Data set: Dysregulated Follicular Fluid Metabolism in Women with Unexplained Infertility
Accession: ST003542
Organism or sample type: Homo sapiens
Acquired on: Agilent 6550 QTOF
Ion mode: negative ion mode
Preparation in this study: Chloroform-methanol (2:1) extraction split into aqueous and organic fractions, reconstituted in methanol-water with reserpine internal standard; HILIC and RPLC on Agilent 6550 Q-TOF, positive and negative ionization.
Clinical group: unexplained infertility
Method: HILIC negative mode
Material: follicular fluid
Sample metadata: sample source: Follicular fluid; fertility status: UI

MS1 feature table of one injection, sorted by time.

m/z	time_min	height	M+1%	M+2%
247.001	2.05	5.5e2	-	-
172.999	2.05	5.4e2	-	-
200.930	2.05	5.2e2	-	-
322.992	2.05	4.8e2	-	-
178.944	2.05	4.4e2	-	-
193.942	2.05	4.3e2	-	-
338.879	2.05	4.2e2	-	-
764.171	2.05	3.2e2	-	-
276.918	2.07	7.0e2	-	-
137.023	2.07	6.9e2	-	-
247.042	2.07	6.9e2	-	-
191.011	2.07	6.7e2	-	-
218.958	2.07	6.5e2	-	-
328.756	2.07	6.2e2	-	-
176.964	2.07	5.4e2	-	-
306.997	2.07	5.3e2	-	-
344.955	2.07	4.6e2	-	-
135.898	2.07	3.5e2	-	-
212.997	2.07	2.7e2	-	-
130.050	2.10	7.4e2	-	-
651.097	2.10	5.7e2	-	-
212.838	2.10	4.9e2	-	-
198.951	2.10	4.6e2	-	-
353.006	2.10	3.8e2	-	-
314.984	2.10	3.0e2	-	-
242.949	2.10	2.8e2	-	-
210.951	2.12	5.2e2	-	-
127.003	2.12	5.1e2	-	-
134.893	2.12	4.3e2	-	-
123.900	2.12	3.7e2	-	-
214.016	2.12	3.1e2	-	-
112.905	2.15	5.0e2	-	-
206.048	2.20	4.5e2	-	-
264.992	2.20	4.5e2	-	-
189.869	2.20	4.2e2	-	-
117.054	2.24	9.5e2	-	-
317.826	2.24	3.9e2	-	-
176.826	2.24	3.6e2	-	-
587.124	2.27	1.0e3	25	-
176.010	2.27	6.9e2	-	-
